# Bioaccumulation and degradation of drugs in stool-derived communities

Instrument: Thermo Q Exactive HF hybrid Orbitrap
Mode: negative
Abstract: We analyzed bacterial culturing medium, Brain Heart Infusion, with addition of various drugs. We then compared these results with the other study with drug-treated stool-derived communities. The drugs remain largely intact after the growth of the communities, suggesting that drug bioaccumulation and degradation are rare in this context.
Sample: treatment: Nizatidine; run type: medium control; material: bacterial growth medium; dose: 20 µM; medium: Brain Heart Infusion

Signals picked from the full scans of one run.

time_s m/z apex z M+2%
162 259.091 6.9e5 - -
162 476.153 6.5e5 - -
162 119.047 4.5e5 - -
162 292.141 4.1e5 - -
162 396.054 3.8e5 - -
162 61.279 3.3e5 - -
162 61.278 3.1e5 - -
162 258.979 3.1e5 - -
162 232.932 2.7e5 - -
162 246.111 2.6e5 - -
162 206.067 2.6e5 - -
162 389.205 2.5e5 - -
162 155.975 2.1e5 - -
162 341.028 2.1e5 - -
162 182.996 2.0e5 - -
162 173.056 1.8e5 - -
162 362.120 1.7e5 - -
162 225.007 1.6e5 - -
163 256.130 1.5e6 - -
163 309.110 1.5e6 1 -
163 628.311 1.3e6 1 -
163 267.099 1.1e6 - -
163 298.115 1.0e6 - -
163 171.077 1.0e6 - -
163 753.381 9.6e5 1 -
163 72.008 9.2e5 - -
163 317.136 8.1e5 - -
163 379.173 8.1e5 - -
163 140.966 6.2e5 - -
163 375.189 5.9e5 - -
163 331.163 5.7e5 - -
163 186.038 5.5e5 - -
163 417.199 5.1e5 - -
163 313.152 4.0e5 - -
163 210.991 3.8e5 - -
163 459.210 3.6e5 - -
163 663.301 3.5e5 - -
163 216.051 3.1e5 - -
163 115.087 2.8e5 - -
163 458.226 2.7e5 - -
